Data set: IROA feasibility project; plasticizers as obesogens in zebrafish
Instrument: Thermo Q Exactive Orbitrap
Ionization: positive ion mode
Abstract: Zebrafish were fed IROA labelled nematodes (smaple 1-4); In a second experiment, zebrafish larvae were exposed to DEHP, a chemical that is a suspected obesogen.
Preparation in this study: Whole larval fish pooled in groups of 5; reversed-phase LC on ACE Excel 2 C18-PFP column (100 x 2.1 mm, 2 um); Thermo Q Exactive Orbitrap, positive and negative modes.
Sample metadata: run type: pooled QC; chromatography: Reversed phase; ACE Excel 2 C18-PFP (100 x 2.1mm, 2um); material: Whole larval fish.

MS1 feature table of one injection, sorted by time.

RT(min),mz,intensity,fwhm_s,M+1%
13.03,256.263,4.9e4,4,19
13.03,223.169,4.8e4,37,-
13.05,281.173,6.8e4,3,-
13.05,160.133,5.4e4,3,-
13.05,241.180,3.2e4,3,-
13.07,396.332,2.3e5,6,25
13.07,457.203,3.5e4,3,-
13.08,401.288,7.6e4,5,26
13.08,197.190,6.5e4,11,17
13.08,340.173,3.3e4,3,-
13.08,162.076,9.4e4,3,-
13.08,379.303,5.0e4,5,-
13.09,307.188,6.4e4,27,-
13.10,89.507,5.4e4,4,-
13.11,179.106,3.1e5,3,9
13.11,252.196,5.1e4,3,21
13.11,528.408,3.7e4,3,32
13.12,79.018,1.2e5,9,-
13.13,335.279,1.4e5,6,18
13.13,141.091,4.9e4,3,-
13.13,352.304,2.7e5,6,20
13.13,357.261,1.1e5,6,18
13.13,213.185,5.4e4,4,12
13.14,255.232,3.4e4,5,-
13.14,196.151,3.3e5,3,-
13.14,317.172,1.6e5,2,17
13.15,295.190,3.1e5,3,17
13.15,217.122,1.2e5,5,13
13.15,197.153,1.7e5,3,12
13.15,214.253,1.1e5,5,-
13.16,89.507,5.6e4,4,-
13.16,484.382,6.0e4,3,31
13.16,312.215,3.2e4,7,-
13.17,308.279,2.4e5,6,17
13.17,291.252,1.8e5,5,17
13.18,313.234,2.0e5,6,19
13.20,163.075,6.1e4,3,-
13.20,221.117,4.8e4,3,-
13.21,105.033,4.4e4,3,-
13.21,440.358,9.6e4,4,22
13.22,253.179,6.4e4,3,14
13.23,199.169,1.0e5,4,14
13.23,89.506,5.3e4,1,-
13.23,264.253,4.6e4,5,18
13.24,247.226,1.3e5,5,18
13.24,269.209,1.8e5,6,17
13.24,107.049,7.5e4,3,-
13.24,323.159,3.6e4,3,22
13.25,149.059,7.4e4,3,-
13.25,205.122,6.9e4,3,17
13.26,401.287,4.4e4,3,25
13.26,82.022,4.1e4,9,-
13.26,396.332,1.3e5,3,29
13.27,714.537,3.8e4,5,45
13.27,115.075,3.6e4,3,-
13.28,89.507,5.3e4,4,-
13.30,259.189,6.1e4,3,19
13.30,322.271,3.3e4,3,-
13.31,315.195,3.7e4,3,-
13.32,335.279,7.8e4,4,24
13.32,267.172,3.7e4,3,-
13.32,352.304,1.6e5,4,20
13.32,357.261,6.5e4,4,20
13.32,255.232,3.8e4,4,-
13.35,221.117,1.1e5,3,15
13.35,79.018,9.7e4,3,-
13.35,129.070,4.3e4,3,-
13.35,383.165,8.9e4,3,24
13.36,90.507,3.7e4,3,-
13.37,291.252,1.1e5,4,18
13.38,308.279,1.5e5,4,17
13.38,313.233,1.2e5,5,22
13.38,322.271,3.7e4,3,-
13.39,267.172,2.2e5,2,15
13.39,289.154,5.4e4,2,17
13.39,82.022,3.2e4,14,-
13.40,440.357,3.2e4,3,25
13.41,178.568,7.8e4,3,24
13.41,149.059,6.6e4,3,15
13.41,89.507,5.0e4,4,-
13.43,90.507,3.6e4,3,-
13.44,70.012,9.0e4,1,-
13.45,200.201,1.1e5,3,13
13.46,396.332,1.1e5,3,32
13.46,89.506,5.4e4,1,-
13.46,90.507,4.3e4,9,-
13.46,401.288,3.4e4,3,29
13.46,127.111,3.7e4,4,-
13.46,378.212,3.2e4,3,-
13.47,322.271,3.3e4,3,-
13.48,247.226,8.1e4,5,20
13.48,182.190,4.9e4,3,-
13.48,85.101,4.3e4,3,-
13.49,269.209,1.8e5,5,15
13.49,79.018,8.5e4,2,-
13.49,107.070,3.3e4,4,-
13.49,264.253,3.2e4,5,-
13.52,357.261,2.2e5,3,18
13.52,185.153,1.1e5,3,10
13.52,249.184,8.5e4,3,16
13.52,167.142,4.3e4,3,-
13.52,211.169,3.9e4,24,-
13.53,335.279,3.0e5,3,20
13.53,355.224,5.3e4,2,-
13.53,89.507,4.8e4,4,-
13.53,181.064,3.9e4,3,-
13.53,79.018,7.8e4,2,-
13.55,167.034,2.7e5,3,10
13.56,155.070,5.9e4,3,-
13.57,322.294,4.3e4,8,20
13.57,315.122,3.8e4,3,24
13.58,337.103,3.0e5,3,18
13.58,149.059,1.1e5,3,12
13.58,336.309,4.4e4,3,-
13.58,332.148,3.2e4,3,-
13.58,282.279,7.7e4,3,20
13.58,229.143,7.5e4,3,-
13.58,89.506,5.1e4,3,-
13.58,251.124,3.6e4,3,-
13.59,322.271,8.2e4,3,21
13.60,228.269,2.0e5,7,19
13.60,366.320,3.6e4,8,21
13.60,181.159,4.4e4,4,-
13.61,199.169,1.7e5,3,15
13.62,499.314,3.4e4,3,26
13.62,444.307,1.6e5,3,23
13.62,457.301,7.9e4,2,28
13.62,437.205,7.1e4,2,23
13.62,430.292,5.5e4,3,23
13.63,271.227,5.8e4,3,17
13.64,84.058,3.3e4,3,-
13.64,324.286,3.1e5,3,19
13.65,89.507,4.6e4,2,-
13.66,79.018,7.7e4,3,-
13.66,264.253,1.2e5,3,16
13.66,107.070,3.3e4,3,-
13.67,90.507,3.8e4,5,-
13.68,153.127,3.9e4,3,-
13.68,84.058,3.2e4,5,-
13.68,89.506,4.8e4,1,-
13.68,117.070,3.3e4,3,-
13.69,170.097,3.4e4,11,-
13.70,159.138,4.0e4,6,-
13.70,90.507,3.5e4,6,-
13.70,251.128,4.9e4,3,15
13.72,258.279,2.3e5,3,19
13.73,322.271,7.7e4,3,18
13.73,282.279,6.9e4,3,20
13.73,89.506,4.5e4,3,-
13.73,79.018,6.7e4,2,-
13.73,265.215,3.5e4,3,16
13.74,240.232,1.0e5,20,18
13.74,211.206,4.7e4,7,17
13.74,271.227,5.3e4,7,-
13.74,89.506,3.6e4,1,-
13.75,79.018,6.9e4,5,-
13.75,84.058,3.4e4,4,-
13.77,89.507,4.6e4,4,-
13.78,117.070,4.3e4,3,-
13.78,255.232,4.1e4,3,-
13.79,356.184,3.9e4,2,30
13.80,81.521,2.8e5,3,-
13.80,251.069,2.3e5,3,17
13.80,325.144,1.2e5,2,22
13.80,370.201,7.0e4,2,24
13.80,197.096,7.1e4,3,15
13.81,267.194,4.5e4,3,-
13.82,90.507,3.5e4,6,-
13.82,81.521,2.6e5,1,-
13.82,221.117,6.5e4,3,19
13.82,277.178,4.0e4,3,-
13.83,89.507,4.0e4,7,-
13.84,258.242,4.0e4,3,-
13.84,219.175,8.5e4,3,16
13.84,237.184,5.6e4,3,16
13.84,163.112,3.5e4,2,-
13.84,125.060,3.4e4,3,-
13.84,81.521,2.7e5,2,-
13.84,79.018,7.0e4,4,-
13.84,260.200,4.0e4,3,-
13.88,84.058,3.9e4,4,-
13.89,81.521,2.6e5,6,-
13.89,193.158,4.2e4,3,-
13.90,297.081,1.7e5,3,25
13.90,445.254,1.1e5,3,30
13.90,167.055,1.1e5,3,-
13.90,190.071,1.0e5,3,-
13.90,406.139,7.8e4,3,38
13.90,149.045,7.7e4,2,-
13.90,420.155,6.5e4,3,40
13.91,223.063,1.5e5,3,-
13.91,427.068,8.4e4,3,-
13.91,405.262,6.9e4,3,25
13.91,266.150,3.8e4,3,-
13.92,221.153,5.0e4,3,15
13.92,243.135,3.7e4,3,-
13.93,79.018,5.8e4,3,-
13.93,271.227,4.2e4,3,-
13.94,235.168,3.4e4,3,-
13.96,89.506,4.1e4,3,-
13.96,255.232,5.7e4,3,-
13.96,84.058,3.6e4,7,-
13.97,322.293,7.0e4,3,23
13.97,305.267,6.7e4,3,17
13.97,327.250,5.8e4,3,19
13.97,237.184,4.9e4,3,18
13.97,272.257,3.9e4,3,-
13.98,81.521,2.2e5,4,-
13.99,258.242,3.7e4,3,-
13.99,454.375,3.5e4,3,26
14.00,225.221,4.3e4,7,19
14.00,89.507,3.5e4,3,-
14.01,325.144,1.5e5,2,24
14.02,707.166,4.9e4,18,68
14.02,90.507,4.0e4,9,-
14.03,702.215,7.1e4,15,-
14.04,271.227,4.3e4,3,18
14.05,81.521,2.0e5,2,-
14.05,84.058,4.0e4,1,-
14.05,89.506,3.7e4,3,-
14.05,134.045,1.4e5,3,4
14.05,368.202,3.3e4,3,-
14.06,178.035,3.8e4,3,-
14.06,79.018,5.4e4,5,-
14.06,197.153,4.3e4,4,-
14.06,410.348,8.1e4,3,28
14.07,209.154,1.7e5,3,13
14.07,153.091,1.2e5,3,13
14.08,79.018,5.7e4,3,-
14.08,327.076,5.1e4,3,23
14.09,84.058,3.7e4,1,-
14.10,703.215,4.8e4,16,-
14.10,84.058,3.8e4,3,-
14.10,89.506,3.3e4,2,-
14.11,207.174,3.3e4,3,-
14.11,70.013,4.3e4,21,-
14.11,704.214,4.1e4,13,-
14.13,79.018,5.0e4,2,-
14.13,90.507,3.4e4,3,-
14.14,295.226,4.0e4,4,23
14.14,283.224,1.7e5,3,15
14.14,261.241,1.1e5,3,15
14.15,366.320,2.1e5,3,21
14.15,81.521,1.8e5,2,-
14.15,349.294,9.6e4,3,24
14.15,371.277,8.1e4,3,20
14.15,89.506,3.5e4,13,-
14.16,363.220,2.3e5,3,22
14.16,283.262,5.5e4,5,26
14.16,300.290,5.1e4,4,23
14.16,79.018,4.9e4,22,-
14.16,385.201,4.7e4,2,18
14.16,271.227,3.3e4,3,-
14.17,90.507,3.3e4,3,-
14.17,199.169,8.4e4,3,19
14.18,181.159,3.7e4,3,-
14.20,306.205,9.4e4,3,18
14.20,255.232,8.6e4,3,17
14.20,316.321,6.5e4,4,28
14.20,84.058,4.0e4,4,-
14.20,161.096,2.7e5,3,11
14.20,315.135,2.3e5,2,18
14.20,337.211,7.9e4,3,17
14.20,335.234,7.3e4,3,20
14.20,336.215,6.5e4,3,-
14.20,320.220,5.7e4,3,-
14.20,175.112,4.5e4,3,-
14.20,163.075,3.9e4,3,-
14.20,181.086,3.6e4,3,-
14.20,219.606,3.5e4,3,-
14.22,322.293,2.5e5,3,21
14.22,305.267,1.8e5,3,24
14.22,327.250,1.7e5,3,19
14.23,213.185,6.5e4,5,12
14.25,546.401,4.1e4,5,28
14.25,84.058,4.3e4,3,-
14.27,81.521,1.6e5,2,-
14.28,283.262,1.2e5,3,18
14.28,84.058,4.1e4,3,-
14.28,343.154,4.0e4,2,25
14.29,365.135,9.3e4,3,21
14.29,163.075,8.7e4,3,13
14.29,218.153,7.5e4,3,-
14.29,233.190,7.4e4,3,20
14.29,251.200,4.6e4,3,20
14.30,81.521,1.4e5,5,-
14.30,321.239,3.5e4,2,-
14.30,281.247,4.3e4,3,-
14.31,90.507,3.6e4,3,-
14.32,283.224,2.6e5,3,17
14.32,261.242,2.4e5,3,16
14.32,278.269,9.9e4,3,17
14.32,502.371,5.0e4,4,-
14.33,295.227,4.0e4,3,21
14.34,84.058,3.8e4,3,-
14.35,269.247,2.4e5,3,18
14.35,286.273,5.0e4,3,24
14.35,291.229,1.2e5,3,18
14.36,283.262,7.0e4,3,17
14.36,84.081,4.2e4,189,-
14.36,195.174,5.6e4,4,15
14.36,177.164,3.9e4,3,-
14.36,251.164,3.3e4,2,-
14.38,350.303,3.2e4,3,-
14.38,458.346,9.0e4,5,27
14.38,90.507,3.2e4,3,-
14.40,84.058,4.0e4,2,-
14.40,269.211,3.4e4,3,-
14.42,658.507,3.2e4,6,38
14.44,414.322,1.3e5,4,25
14.44,81.521,1.2e5,3,-
14.44,90.507,3.6e4,2,-
14.44,397.295,3.4e4,3,27
14.44,419.278,5.5e4,4,29
14.44,299.200,3.7e4,3,33
14.45,300.290,5.8e4,5,21
14.46,283.262,2.4e5,3,21
14.46,350.303,8.5e4,3,22
14.46,310.309,7.4e4,3,20
14.46,328.320,5.5e4,3,18
14.46,227.200,4.9e4,7,-
14.46,265.252,4.5e4,3,23
14.46,316.321,5.4e4,4,25
14.48,221.153,5.6e4,3,19
14.48,119.086,3.3e4,3,-
14.49,614.484,6.3e4,6,-
14.49,90.507,3.2e4,3,-
14.51,375.251,7.6e4,4,28
14.51,370.295,1.5e5,4,21
14.51,227.128,4.3e4,4,-
14.52,512.413,3.7e4,3,38
14.53,203.107,1.8e5,3,15
14.53,161.096,5.7e4,3,-
14.53,84.058,4.2e4,2,-
14.54,262.143,2.9e5,3,17
14.54,85.076,6.4e4,1,-
14.54,81.521,1.1e5,3,-
14.54,273.184,6.5e4,3,21
14.54,241.215,4.0e4,33,-
14.55,570.456,1.1e5,6,35
14.56,84.058,4.2e4,2,-
14.56,319.283,3.9e4,3,29
14.56,341.266,3.5e4,3,21
14.57,310.309,7.5e4,3,22
14.57,350.303,7.0e4,3,20
14.57,328.320,4.5e4,3,29
14.58,221.153,9.2e4,3,16
14.58,468.388,6.9e4,3,27
14.59,283.262,2.0e5,3,22
14.59,265.252,4.3e4,3,-
14.60,105.033,3.8e4,6,-
14.60,374.196,3.5e4,6,-
14.60,343.153,2.9e5,7,24
14.60,360.180,1.7e5,6,19
14.60,331.223,5.4e4,3,20
14.61,297.241,9.6e4,3,19
14.61,84.058,4.0e4,3,-
14.61,388.212,3.8e4,7,-
14.61,326.267,3.5e4,3,-
14.62,90.507,3.3e4,7,-
14.63,526.431,1.9e5,6,33
14.63,443.238,8.0e4,7,-
14.65,273.206,8.8e4,3,17
14.65,81.521,8.0e4,2,-
14.65,295.189,4.7e4,3,-
14.65,403.247,1.1e5,7,27
14.67,424.364,1.1e5,3,25
14.67,429.318,3.3e4,3,26
14.69,487.357,4.3e4,8,34
14.69,299.257,8.8e4,7,26
14.69,84.058,4.5e4,8,-
14.70,482.405,2.9e5,6,29
14.70,465.378,3.8e4,6,34
14.71,212.053,4.6e4,3,-
14.72,335.124,2.6e5,3,21
14.72,81.521,8.8e4,5,-
14.72,310.200,5.1e4,3,13
14.72,358.201,3.5e4,3,26
14.72,91.054,8.1e4,3,-
14.73,324.217,7.2e4,4,23
14.73,190.050,6.8e4,3,-
14.73,275.258,1.8e5,3,18
14.73,297.239,1.3e5,3,19
14.73,283.262,4.5e4,5,21
14.75,228.269,9.2e4,5,19
14.75,385.290,6.2e4,3,25
14.76,380.335,1.9e5,3,23
14.76,363.308,7.7e4,3,21
14.76,81.521,7.6e4,6,-
14.79,443.335,1.2e5,5,30
14.79,421.353,7.4e4,5,28
14.79,213.185,4.5e4,3,-
14.79,187.169,3.2e4,8,-
14.81,228.231,1.7e5,3,16
14.82,371.101,2.7e5,3,36
14.82,494.173,5.9e4,3,45
14.82,225.060,3.2e4,3,-
14.82,223.063,3.2e5,3,-
14.82,190.071,2.5e5,3,-
14.82,297.081,2.3e5,3,24
